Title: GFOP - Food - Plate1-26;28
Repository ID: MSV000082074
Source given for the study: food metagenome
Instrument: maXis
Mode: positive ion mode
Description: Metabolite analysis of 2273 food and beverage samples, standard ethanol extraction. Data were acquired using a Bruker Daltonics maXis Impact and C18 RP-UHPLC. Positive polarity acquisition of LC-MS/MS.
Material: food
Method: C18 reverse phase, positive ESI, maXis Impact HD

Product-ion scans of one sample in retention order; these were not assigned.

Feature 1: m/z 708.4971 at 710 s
mz = 607.3804,663.4413,551.3199,495.2552,608.3824,664.4442,552.3220,496.2545,609.3870,439.1948
Int. = 1.00,0.91,0.84,0.57,0.45,0.40,0.28,0.16,0.09,0.07

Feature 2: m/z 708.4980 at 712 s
mz = 607.3778,551.3175,663.4406,495.2570,608.3812,552.3199,664.4418,496.2592,439.1975,609.3876
Int. = 1.00,0.96,0.94,0.65,0.50,0.46,0.44,0.28,0.14,0.12

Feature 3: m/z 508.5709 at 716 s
mz = 508.5691,256.2594,256.2956,506.5584,284.2887
Int. = 1.00,0.05,0.05,0.04,0.04

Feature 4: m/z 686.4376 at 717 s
mz = 686.4366,671.1072,533.3118,670.7720,481.2926,683.1223,683.3599,683.4296
Int. = 1.00,0.09,0.05,0.03,0.03,0.03,0.03,0.03

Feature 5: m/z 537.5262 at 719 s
mz = 282.2739,299.2998,283.2787,281.2897,535.3123,300.3053,537.5284,310.3042
Int. = 1.00,0.22,0.20,0.17,0.05,0.04,0.04,0.02

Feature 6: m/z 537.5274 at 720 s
mz = 282.2741,299.3011,281.2898,283.2782,535.3117,537.5278,300.3023,310.3194
Int. = 1.00,0.23,0.17,0.17,0.07,0.06,0.06,0.02

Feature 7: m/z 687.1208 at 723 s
mz = 687.1196,685.4252,616.4965
Int. = 1.00,0.38,0.05

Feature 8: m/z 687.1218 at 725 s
mz = 687.1241,685.4221,670.7689,685.5910,186.1202
Int. = 1.00,0.32,0.07,0.05,0.05

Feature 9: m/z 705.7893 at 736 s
mz = 705.7899,702.4679,620.4897,690.1215,702.1329,539.3606,481.3060,690.4386,626.4089
Int. = 1.00,0.14,0.13,0.12,0.09,0.09,0.08,0.08,0.07

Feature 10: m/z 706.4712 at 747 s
mz = 706.4724,704.4920,467.2977,581.4442,365.0952
Int. = 1.00,0.08,0.05,0.04,0.04

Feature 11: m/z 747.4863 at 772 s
mz = 148.9961,747.4924,621.4829,622.4847,744.4882,599.5029,745.4730,744.1534,467.2491,744.8259
Int. = 1.00,0.78,0.56,0.42,0.26,0.25,0.22,0.19,0.18,0.13

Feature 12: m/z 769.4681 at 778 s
mz = 769.4703,325.2103,489.2307,467.2605,170.9766,767.4708,599.4800,490.2364
Int. = 1.00,0.15,0.10,0.07,0.06,0.05,0.04,0.03

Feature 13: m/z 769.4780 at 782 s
mz = 769.4726,489.2357,467.2559,325.2115,170.9777,490.2376,767.4586,195.0014,326.2152
Int. = 1.00,0.16,0.14,0.13,0.05,0.04,0.03,0.02,0.02
